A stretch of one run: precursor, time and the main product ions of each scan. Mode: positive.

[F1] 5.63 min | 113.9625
Product m/z | Int.
:-: | :-:
90.9457 | 954
100.9401 | 322
108.9568 | 226
113.9624 | 1000

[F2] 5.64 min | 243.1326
Product m/z | Int.
:-: | :-:
98.1079 | 289
202.8606 | 330
225.2033 | 217
226.1754 | 206
226.2858 | 289
243.1350 | 1000

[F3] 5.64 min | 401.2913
Product m/z | Int.
:-: | :-:
116.9620 | 104
117.0682 | 69
143.0051 | 62
179.9764 | 54
185.9478 | 62
215.0874 | 77
229.9243 | 64
263.0055 | 52
296.1477 | 77
300.9711 | 89
314.1110 | 57
359.2456 | 59
367.9994 | 96
368.9921 | 69
380.3748 | 74
381.2821 | 59
381.3252 | 54
389.3161 | 121
399.1846 | 59
399.2120 | 72
399.2703 | 67
401.2856 | 1000

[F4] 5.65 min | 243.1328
Product m/z | Int.
:-: | :-:
85.0990 | 130
86.0951 | 98
127.1500 | 140
179.9284 | 93
192.1143 | 163
243.1361 | 1000

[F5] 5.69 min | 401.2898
Product m/z | Int.
:-: | :-:
115.9561 | 61
133.9671 | 58
143.0163 | 90
151.9813 | 45
197.9637 | 82
228.0709 | 42
231.8119 | 108
241.9511 | 53
296.8493 | 50
311.7284 | 56
311.9390 | 50
316.9871 | 56
327.2008 | 48
357.0065 | 85
366.9991 | 90
378.9981 | 79
387.0143 | 153
389.9942 | 74
393.9666 | 66
399.1275 | 58
399.2310 | 53
401.2891 | 1000

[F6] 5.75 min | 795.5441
Product m/z | Int.
:-: | :-:
120.0793 | 63
135.1226 | 36
163.0166 | 65
223.1013 | 58
248.9417 | 36
307.8666 | 45
341.9975 | 40
385.1753 | 74
405.9146 | 52
419.0493 | 43
421.1895 | 38
428.9893 | 47
438.9738 | 38
626.9846 | 45
655.2668 | 63
663.2590 | 38
671.1002 | 45
729.9456 | 110
771.5566 | 74
792.5989 | 96
793.4913 | 65
795.5397 | 1000

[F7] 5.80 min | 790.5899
Product m/z | Int.
:-: | :-:
79.0532 | 198
112.0368 | 137
117.0911 | 159
118.0932 | 121
291.2160 | 126
292.2135 | 220
350.9857 | 121
364.9663 | 192
371.6562 | 126
502.9744 | 132
560.2118 | 93
672.6806 | 181
699.0434 | 126
729.9002 | 93
740.8270 | 181
753.9490 | 104
756.5648 | 110
768.9865 | 104
773.5908 | 165
790.5963 | 1000

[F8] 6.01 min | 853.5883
Product m/z | Int.
:-: | :-:
199.0975 | 51
202.0773 | 51
213.1219 | 63
256.9377 | 70
267.2358 | 48
279.0895 | 80
321.2186 | 77
375.0690 | 58
420.2601 | 46
542.7441 | 51
584.4251 | 46
620.9833 | 46
641.2854 | 92
663.0330 | 65
672.2081 | 63
735.8904 | 82
769.0111 | 61
775.8112 | 65
814.9318 | 46
849.6476 | 131
850.6274 | 87
853.5930 | 1000

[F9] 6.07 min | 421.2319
Product m/z | Int.
:-: | :-:
146.9789 | 107
151.9744 | 50
221.0317 | 57
317.2289 | 45
321.1467 | 62
322.0414 | 47
395.9715 | 42
419.2717 | 50
421.2354 | 1000

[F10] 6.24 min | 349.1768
Product m/z | Int.
:-: | :-:
95.0140 | 44
195.1142 | 62
217.9238 | 59
258.0438 | 85
260.9484 | 64
299.1569 | 54
325.9054 | 69
340.3686 | 62
341.2288 | 64
347.1877 | 41
347.2126 | 54
347.3223 | 46
349.1759 | 1000

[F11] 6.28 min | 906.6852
Product m/z | Int.
:-: | :-:
117.0879 | 463
135.0909 | 488
194.9432 | 512
264.1212 | 463
283.2100 | 634
333.2687 | 561
338.2010 | 488
348.6729 | 683
356.7896 | 512
375.1833 | 390
408.2734 | 561
463.2345 | 439
510.9701 | 390
526.1496 | 1000
543.7999 | 463
663.0151 | 512
718.8458 | 683
751.7127 | 439
841.4277 | 390
879.9894 | 707
883.2264 | 415
904.1692 | 463

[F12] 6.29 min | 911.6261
Product m/z | Int.
:-: | :-:
120.0789 | 64
151.0819 | 58
258.1090 | 62
291.2294 | 48
339.2272 | 64
380.8568 | 54
399.2461 | 41
465.3181 | 60
497.0412 | 41
499.3221 | 39
526.9926 | 41
538.2637 | 52
589.3903 | 50
595.1583 | 56
663.7276 | 50
695.8527 | 39
725.4470 | 52
746.8137 | 54
848.9781 | 52
887.9091 | 39
907.6642 | 56
911.6268 | 1000

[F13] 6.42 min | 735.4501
Product m/z | Int.
:-: | :-:
81.0306 | 63
88.0461 | 68
99.0771 | 55
125.0322 | 53
164.9384 | 75
239.2298 | 80
253.0874 | 45
278.9134 | 101
313.2704 | 70
391.2652 | 48
455.2135 | 60
563.5117 | 55
590.5519 | 70
643.4274 | 45
669.0814 | 65
689.4412 | 178
690.4545 | 48
691.4536 | 45
697.1743 | 45
732.5646 | 50
733.4752 | 78
735.4557 | 1000

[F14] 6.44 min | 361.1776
Product m/z | Int.
:-: | :-:
133.0302 | 135
142.9487 | 46
151.1467 | 71
245.0132 | 66
265.2206 | 76
283.2240 | 51
289.1641 | 99
323.2263 | 51
331.0545 | 48
361.1778 | 1000

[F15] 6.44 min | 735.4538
Product m/z | Int.
:-: | :-:
82.9405 | 74
88.0514 | 102
139.0436 | 120
207.1152 | 58
232.1625 | 65
251.2197 | 62
280.9989 | 58
363.9353 | 58
412.1665 | 65
485.1707 | 52
524.9584 | 52
555.6443 | 65
565.5339 | 80
569.9913 | 138
574.3516 | 62
595.3207 | 92
639.3506 | 55
660.9979 | 55
677.3190 | 55
678.0556 | 55
733.5228 | 71
735.4511 | 1000

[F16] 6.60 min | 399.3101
Product m/z | Int.
:-: | :-:
114.0531 | 67
133.9679 | 53
175.0743 | 72
217.1071 | 82
229.0345 | 75
235.8565 | 75
296.0713 | 46
299.1959 | 58
312.2992 | 67
316.0642 | 58
367.0007 | 118
377.9941 | 53
383.1586 | 50
397.2874 | 149
399.3054 | 1000

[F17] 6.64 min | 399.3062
Product m/z | Int.
:-: | :-:
99.0811 | 75
116.1066 | 68
151.9892 | 51
156.9835 | 42
169.0505 | 64
170.0045 | 75
201.0737 | 59
302.3554 | 86
311.2925 | 40
325.9780 | 35
333.8359 | 57
345.0437 | 66
356.9926 | 53
379.3086 | 62
382.8835 | 73
396.9063 | 40
399.3071 | 1000

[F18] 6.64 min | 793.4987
Product m/z | Int.
:-: | :-:
183.0571 | 98
187.1056 | 75
198.0854 | 81
240.9782 | 68
309.1013 | 65
316.9982 | 72
338.1365 | 68
373.2405 | 94
410.2220 | 68
527.0565 | 81
572.3099 | 65
583.1125 | 88
626.1333 | 68
632.3975 | 88
677.4101 | 75
687.6865 | 65
747.4857 | 169
748.4844 | 107
752.4012 | 72
789.5454 | 270
790.6102 | 91
793.4924 | 1000

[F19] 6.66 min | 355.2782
Product m/z | Int.
:-: | :-:
85.1035 | 67
113.0798 | 80
123.1152 | 54
131.0912 | 153
145.0979 | 105
149.0961 | 57
166.8700 | 64
173.1350 | 54
198.1296 | 77
230.1363 | 70
303.0452 | 70
313.2904 | 249
331.2997 | 214
332.2978 | 73
338.3528 | 54
349.3156 | 137
352.0561 | 61
355.2815 | 1000

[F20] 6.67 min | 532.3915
Product m/z | Int.
:-: | :-:
147.0437 | 191
194.9417 | 155
217.1284 | 200
264.8452 | 327
346.9126 | 173
420.7153 | 218
477.2955 | 209
486.9577 | 191
503.6671 | 155
532.3892 | 1000

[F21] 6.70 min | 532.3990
Product m/z | Int.
:-: | :-:
98.9845 | 107
109.1018 | 148
150.0778 | 158
177.1098 | 102
221.0195 | 112
242.2794 | 97
255.2044 | 122
448.8676 | 133
459.2703 | 199
476.3133 | 128
516.6958 | 112
528.8488 | 82
530.7101 | 112
532.3918 | 1000

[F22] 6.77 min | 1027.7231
Product m/z | Int.
:-: | :-:
115.9522 | 68
175.1323 | 87
205.0243 | 55
251.0277 | 61
284.8099 | 61
332.6677 | 55
425.3256 | 68
463.9670 | 55
468.9986 | 51
522.4304 | 55
567.6878 | 68
570.9363 | 74
573.4794 | 58
722.4678 | 68
818.5487 | 51
867.7407 | 64
979.9495 | 84
998.1086 | 80
1012.6027 | 51
1013.0812 | 96
1023.7332 | 68
1027.7205 | 1000

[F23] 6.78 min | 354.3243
Product m/z | Int.
:-: | :-:
80.9454 | 243
113.0773 | 225
126.0671 | 270
167.0981 | 216
212.8709 | 351
213.9763 | 252
230.1390 | 153
231.1429 | 180
313.2907 | 315
314.2776 | 216
331.3001 | 1000
337.3374 | 225

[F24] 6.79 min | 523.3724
Product m/z | Int.
:-: | :-:
81.0345 | 460
113.0615 | 322
127.1420 | 368
133.0849 | 356
175.1283 | 689
178.1485 | 276
207.1338 | 264
233.1726 | 345
272.9991 | 230
283.1770 | 368
327.2003 | 1000
392.7990 | 230
447.2944 | 299
476.8289 | 230
477.2137 | 391
505.7421 | 241
509.2652 | 356
509.4025 | 678
520.9962 | 391
521.2561 | 333
521.3233 | 230
523.3660 | 506

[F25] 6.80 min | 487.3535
Product m/z | Int.
:-: | :-:
189.0390 | 909
194.1507 | 1000
398.7412 | 546
406.1398 | 667
426.9881 | 576
441.1179 | 546
485.4599 | 515

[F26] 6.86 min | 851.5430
Product m/z | Int.
:-: | :-:
86.9967 | 54
148.0922 | 56
191.0255 | 45
305.2441 | 43
311.1207 | 48
362.2689 | 43
377.2582 | 67
501.6548 | 48
525.3265 | 50
559.0984 | 48
604.9636 | 65
636.4063 | 125
703.0120 | 41
729.8652 | 78
760.5402 | 69
805.5419 | 214
806.5251 | 84
812.8894 | 39
847.5836 | 110
848.5721 | 117
849.5628 | 65
851.5365 | 1000

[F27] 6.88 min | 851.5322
Product m/z | Int.
:-: | :-:
87.0428 | 95
117.0895 | 48
268.1695 | 44
279.0830 | 42
285.2365 | 46
298.1802 | 46
299.1721 | 52
369.0243 | 42
400.7807 | 46
516.3455 | 78
611.0969 | 48
613.4222 | 38
667.3675 | 44
681.9067 | 52
785.0143 | 46
805.5350 | 137
806.5286 | 60
829.5895 | 44
848.0453 | 46
848.5858 | 40
849.5133 | 50
851.5377 | 1000

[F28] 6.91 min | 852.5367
Product m/z | Int.
:-: | :-:
115.0780 | 219
166.0499 | 131
171.0650 | 162
183.0615 | 131
232.1510 | 162
265.0032 | 131
346.7928 | 144
357.0157 | 175
363.2256 | 206
437.2032 | 181
543.1852 | 162
586.4216 | 156
653.0461 | 119
689.4445 | 125
804.8232 | 125
805.5296 | 375
806.5358 | 212
806.5601 | 238
812.5081 | 131
848.5913 | 294
849.3605 | 125
852.5397 | 1000

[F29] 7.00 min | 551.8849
Product m/z | Int.
:-: | :-:
117.0905 | 688
123.0796 | 719
159.0883 | 688
183.0214 | 500
190.8982 | 500
215.1396 | 812
233.1757 | 844
251.1751 | 1000
255.7844 | 844
273.1850 | 562
285.1431 | 750
297.2952 | 719
389.2639 | 656
511.1460 | 625
531.6630 | 531
542.3240 | 750
550.1815 | 562

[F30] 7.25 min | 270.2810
Product m/z | Int.
:-: | :-:
90.0526 | 89
144.1329 | 80
155.9740 | 86
172.1691 | 68
181.1729 | 80
183.8774 | 62
253.1329 | 65
253.1815 | 56
268.2630 | 50
270.2808 | 1000

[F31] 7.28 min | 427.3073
Product m/z | Int.
:-: | :-:
107.0803 | 1000
151.1114 | 539
313.1610 | 564
370.7817 | 436
386.2883 | 462
425.2506 | 590

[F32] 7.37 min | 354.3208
Product m/z | Int.
:-: | :-:
96.9888 | 44
99.0612 | 88
111.1102 | 62
113.0248 | 60
117.0687 | 91
121.0650 | 86
126.1302 | 54
131.0901 | 73
181.1419 | 80
203.8804 | 78
209.0878 | 86
258.8581 | 78
291.8899 | 54
311.1856 | 106
313.2271 | 49
313.2887 | 150
331.3034 | 1000
332.3064 | 47
332.8964 | 52
338.3377 | 41
354.3174 | 438

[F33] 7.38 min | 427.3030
Product m/z | Int.
:-: | :-:
184.9604 | 68
199.1619 | 43
223.0911 | 59
291.9009 | 38
324.1631 | 47
336.3258 | 147
363.1957 | 38
384.7447 | 38
424.4929 | 52
427.3009 | 1000

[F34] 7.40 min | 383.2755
Product m/z | Int.
:-: | :-:
117.0734 | 66
165.1596 | 63
185.1065 | 84
293.7976 | 90
324.1683 | 63
338.3439 | 177
381.3696 | 54
383.2748 | 1000

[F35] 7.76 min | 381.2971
Product m/z | Int.
:-: | :-:
95.0896 | 118
99.1129 | 59
165.0694 | 69
196.1271 | 131
268.1012 | 85
309.8517 | 88
321.2854 | 56
322.3376 | 98
338.3414 | 386
379.1709 | 62
379.3006 | 52
381.2924 | 1000

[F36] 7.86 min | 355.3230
Product m/z | Int.
:-: | :-:
77.0030 | 158
83.0824 | 136
93.0332 | 67
101.0587 | 99
106.0835 | 61
113.0795 | 56
117.0712 | 56
131.0875 | 75
177.1590 | 75
199.1954 | 75
231.2127 | 67
287.1951 | 78
306.0149 | 64
310.3056 | 72
313.2903 | 275
314.2954 | 211
321.8994 | 64
331.3018 | 1000
332.3043 | 112
333.3113 | 134
349.9175 | 64
353.2844 | 80

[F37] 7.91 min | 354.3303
Product m/z | Int.
:-: | :-:
75.0236 | 225
85.0464 | 91
89.0411 | 150
96.0164 | 127
111.0598 | 72
113.0775 | 81
117.0764 | 75
127.0928 | 111
131.0885 | 283
147.0802 | 124
149.0994 | 101
159.1204 | 114
184.0690 | 72
225.2078 | 75
280.8606 | 124
282.8782 | 85
295.2739 | 153
313.2903 | 362
331.2992 | 1000
333.3141 | 94
349.3117 | 81
350.3071 | 101

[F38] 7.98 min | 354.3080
Product m/z | Int.
:-: | :-:
89.0412 | 81
95.0132 | 92
111.1120 | 95
113.0632 | 66
117.0689 | 46
131.0888 | 188
135.0790 | 81
139.0793 | 69
147.0827 | 72
165.0966 | 87
245.1866 | 52
265.2576 | 69
295.2843 | 58
296.1669 | 61
297.2796 | 52
313.2895 | 165
315.2991 | 55
330.8268 | 75
331.2985 | 1000
332.3025 | 211
352.2844 | 130
352.3154 | 66

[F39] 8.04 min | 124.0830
Product m/z | Int.
:-: | :-:
80.0491 | 50
83.0613 | 118
84.0514 | 78
124.0863 | 1000

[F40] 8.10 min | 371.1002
Product m/z | Int.
:-: | :-:
91.0587 | 225
92.0552 | 59
149.1345 | 61
167.0565 | 106
209.0127 | 78
252.2091 | 59
266.9963 | 143
267.9912 | 112
268.9815 | 125
269.9981 | 59
270.9707 | 63
281.0478 | 119
284.9275 | 59
285.0094 | 763
286.0039 | 164
299.0604 | 176
299.2564 | 68
303.0148 | 108
355.0703 | 1000
356.0685 | 474
357.0718 | 239
358.3510 | 57

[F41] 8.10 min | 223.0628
Product m/z | Int.
:-: | :-:
114.9488 | 88
134.0085 | 88
137.9592 | 121
149.1324 | 75
155.9738 | 172
170.0354 | 88
175.9722 | 67
177.9554 | 151
179.1281 | 67
182.9563 | 88
183.0105 | 84
190.1677 | 71
190.9982 | 167
200.9709 | 188
207.0004 | 88
207.0292 | 694
209.0064 | 335
223.0603 | 1000

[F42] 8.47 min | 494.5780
Product m/z | Int.
:-: | :-:
98.9814 | 456
99.0734 | 491
113.1322 | 386
155.0052 | 561
159.1385 | 456
205.1129 | 649
239.9215 | 474
240.1799 | 561
246.0314 | 333
271.9941 | 439
283.1734 | 614
283.2617 | 439
313.8282 | 351
317.2491 | 491
327.0018 | 544
427.9202 | 316
437.2186 | 351
453.3320 | 351
457.3390 | 386
465.3823 | 316
491.4486 | 386
492.5490 | 1000

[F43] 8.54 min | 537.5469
Product m/z | Int.
:-: | :-:
87.0443 | 174
164.1544 | 103
165.0699 | 106
175.1294 | 94
186.1234 | 90
203.1270 | 84
225.0682 | 106
281.2997 | 194
282.2803 | 1000
283.2849 | 116
285.0037 | 113
299.2413 | 94
300.3098 | 119
301.3037 | 90
331.0851 | 90
355.0706 | 110
356.0630 | 126
357.0750 | 123
363.1523 | 90
371.0959 | 200
499.4598 | 126
537.5405 | 400

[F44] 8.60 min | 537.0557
Product m/z | Int.
:-: | :-:
87.0422 | 462
117.0868 | 218
137.1057 | 101
146.9206 | 101
175.1294 | 250
186.1208 | 206
207.0314 | 101
213.1436 | 127
223.0639 | 101
224.0672 | 111
233.1724 | 260
262.1981 | 92
282.2774 | 1000
283.2924 | 196
285.0032 | 149
320.1685 | 101
350.1007 | 108
361.3055 | 95
454.2297 | 111
466.3255 | 95
505.3561 | 158
522.4743 | 98

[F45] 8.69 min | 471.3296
Product m/z | Int.
:-: | :-:
87.0430 | 46
117.0906 | 86
147.1205 | 49
180.0860 | 66
214.1752 | 72
349.1775 | 57
367.7061 | 135
419.2707 | 101
430.3727 | 89
467.5422 | 52
469.3891 | 121
471.3242 | 1000

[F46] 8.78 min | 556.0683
Product m/z | Int.
:-: | :-:
81.0302 | 191
108.0850 | 194
117.0898 | 1000
133.0820 | 127
175.1320 | 240
186.1217 | 279
190.8843 | 134
204.1513 | 119
215.1453 | 80
216.1454 | 90
233.1690 | 121
241.0497 | 101
291.2163 | 186
313.1963 | 83
371.2340 | 124
372.2421 | 101
391.0223 | 109
398.2711 | 83
505.8520 | 85
553.8551 | 165
554.3518 | 142
554.4249 | 220

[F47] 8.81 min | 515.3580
Product m/z | Int.
:-: | :-:
98.9834 | 367
147.0516 | 533
167.0520 | 450
183.1748 | 450
197.0130 | 333
208.9072 | 267
249.2144 | 367
256.2594 | 467
262.8364 | 600
263.1568 | 283
266.9492 | 367
282.8176 | 500
283.2664 | 467
290.2893 | 317
291.8315 | 383
299.0689 | 633
341.2923 | 367
412.2377 | 433
462.4712 | 517
512.5061 | 1000
513.3673 | 517
513.5014 | 783

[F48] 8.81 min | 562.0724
Product m/z | Int.
:-: | :-:
81.0323 | 145
115.0783 | 98
117.0920 | 159
226.1116 | 70
233.1815 | 68
281.3002 | 135
282.2803 | 551
283.2827 | 147
299.3118 | 107
301.2065 | 68
309.8410 | 75
310.2344 | 91
310.3114 | 1000
311.3110 | 63
327.3437 | 334
328.3424 | 119
447.3033 | 70
457.2736 | 143
515.3145 | 65
559.3833 | 304
559.8516 | 65
560.3807 | 257

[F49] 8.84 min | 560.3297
Product m/z | Int.
:-: | :-:
81.0281 | 369
84.0423 | 1000
87.0414 | 908
124.0867 | 579
175.1311 | 461
240.8828 | 513
281.2939 | 382
282.2825 | 474
284.8582 | 408
291.2280 | 342
305.8668 | 461
346.7666 | 487
369.2191 | 329
371.2335 | 342
400.7571 | 434
447.2608 | 329
515.3425 | 579
519.2252 | 342
530.6113 | 434
542.8975 | 316
557.4089 | 329
557.4500 | 382

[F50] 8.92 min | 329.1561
Product m/z | Int.
:-: | :-:
179.1081 | 85
210.8654 | 72
271.8969 | 108
283.1480 | 82
310.3080 | 95
315.1130 | 62
327.2571 | 72
329.1554 | 1000

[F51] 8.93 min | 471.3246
Product m/z | Int.
:-: | :-:
87.0433 | 91
228.0426 | 97
280.0115 | 50
362.7552 | 63
425.2856 | 69
463.0788 | 104
468.4775 | 85
471.3271 | 1000

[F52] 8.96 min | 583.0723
Product m/z | Int.
:-: | :-:
82.0315 | 322
87.0427 | 417
99.0793 | 774
117.0896 | 1000
118.9731 | 322
157.0976 | 357
199.0790 | 333
233.1771 | 381
282.2778 | 512
283.2823 | 405
302.7062 | 345
344.9538 | 345
351.2255 | 357
371.2369 | 440
438.2727 | 488
535.5013 | 345
539.2746 | 381
545.3544 | 345
558.0319 | 667
563.5519 | 774
565.5912 | 357
581.2938 | 357

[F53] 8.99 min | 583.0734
Product m/z | Int.
:-: | :-:
117.0902 | 584
135.0972 | 208
175.1348 | 240
186.1233 | 1000
233.1686 | 280
235.1688 | 312
245.1667 | 224
247.8315 | 296
257.1384 | 232
280.2647 | 304
282.2765 | 528
283.2563 | 296
309.9507 | 272
331.2306 | 560
481.2442 | 296
503.0350 | 216
535.5059 | 464
558.0123 | 456
563.5485 | 392
573.3849 | 224
580.5439 | 464
581.2722 | 376

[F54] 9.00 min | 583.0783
Product m/z | Int.
:-: | :-:
81.0332 | 1000
117.0877 | 914
137.8504 | 415
175.1305 | 393
185.1115 | 362
186.1243 | 553
190.9038 | 468
214.1354 | 425
273.1876 | 447
282.2739 | 425
299.3137 | 659
302.6920 | 415
310.3064 | 457
324.2950 | 649
325.2900 | 415
331.9347 | 393
342.9283 | 404
558.0251 | 542
574.4327 | 372
579.5380 | 745
580.5507 | 383
581.5635 | 404

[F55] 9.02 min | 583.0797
Product m/z | Int.
:-: | :-:
81.0319 | 528
115.0768 | 348
117.0846 | 663
175.1283 | 449
186.1245 | 708
211.0181 | 337
215.1515 | 607
233.1739 | 753
244.1662 | 888
280.2635 | 449
280.3360 | 303
282.2813 | 731
310.3115 | 539
313.1976 | 629
324.2841 | 1000
400.2489 | 303
496.8092 | 315
535.3939 | 382
579.5712 | 506
580.2311 | 337
580.3559 | 607
580.5331 | 303

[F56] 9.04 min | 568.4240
Product m/z | Int.
:-: | :-:
281.2933 | 137
282.2784 | 1000
283.2806 | 238
299.3045 | 126
309.3249 | 106
310.3098 | 805
311.3141 | 276
327.3354 | 190
565.5662 | 694
566.5688 | 349

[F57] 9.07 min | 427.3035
Product m/z | Int.
:-: | :-:
149.0951 | 58
189.1309 | 108
216.0785 | 58
235.1294 | 47
247.1410 | 86
276.0760 | 56
310.1693 | 61
386.7346 | 56
411.3303 | 53
424.1986 | 61
425.2900 | 44
427.3014 | 1000

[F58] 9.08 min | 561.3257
Product m/z | Int.
:-: | :-:
281.2974 | 93
282.2778 | 1000
299.3020 | 205
309.3295 | 58
310.3097 | 916
327.3380 | 96
559.3831 | 253
561.3251 | 225

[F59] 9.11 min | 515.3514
Product m/z | Int.
:-: | :-:
84.0411 | 67
98.9638 | 44
98.9839 | 141
149.1328 | 120
167.0701 | 65
176.9608 | 65
190.8888 | 62
192.1721 | 60
194.1620 | 76
208.8724 | 79
214.1571 | 69
267.1749 | 49
283.2767 | 81
288.1657 | 53
292.2195 | 49
300.1693 | 67
327.2043 | 79
435.3503 | 46
490.1212 | 51
490.3382 | 65
512.4368 | 86
515.3553 | 1000

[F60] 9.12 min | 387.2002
Product m/z | Int.
:-: | :-:
149.1292 | 113
209.0139 | 88
250.7310 | 55
272.1843 | 67
284.8077 | 67
311.0704 | 58
339.3351 | 156
341.2005 | 49
372.2404 | 67
385.2586 | 537
385.3278 | 70
387.1945 | 1000

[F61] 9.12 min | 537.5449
Product m/z | Int.
:-: | :-:
79.0217 | 72
87.0437 | 195
119.9928 | 75
148.0891 | 86
151.0473 | 72
167.0564 | 80
191.0249 | 95
198.9037 | 117
225.0440 | 117
255.2509 | 103
281.2963 | 138
282.2768 | 1000
283.2823 | 461
284.8275 | 72
299.3018 | 258
334.3577 | 83
415.3103 | 77
417.2195 | 72
502.4627 | 80
534.5154 | 89
535.4955 | 75
537.5373 | 464

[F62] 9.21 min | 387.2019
Product m/z | Int.
:-: | :-:
98.0659 | 84
107.0854 | 52
124.1141 | 89
128.9481 | 50
149.1295 | 89
157.0943 | 68
168.0486 | 71
170.1051 | 76
205.1968 | 52
223.0523 | 71
283.1513 | 52
287.1591 | 71
295.1841 | 63
339.3443 | 192
341.1907 | 147
355.7873 | 76
383.2820 | 71
385.2525 | 278
387.1967 | 1000

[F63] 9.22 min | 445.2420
Product m/z | Int.
:-: | :-:
131.0338 | 54
149.0235 | 117
163.0766 | 60
186.0346 | 63
210.1202 | 52
227.0121 | 75
274.1745 | 60
307.3041 | 69
334.0978 | 95
344.2400 | 54
359.0031 | 52
359.0333 | 46
360.0329 | 77
379.9155 | 49
399.2314 | 77
404.0052 | 69
442.3613 | 49
443.2950 | 244
443.3213 | 324
443.3415 | 327
445.2379 | 1000

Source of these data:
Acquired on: maXis
Study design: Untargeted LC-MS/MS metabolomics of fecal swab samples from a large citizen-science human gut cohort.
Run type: blank
Project: AmericanGut3K dataset
Tags: Fecal
MassIVE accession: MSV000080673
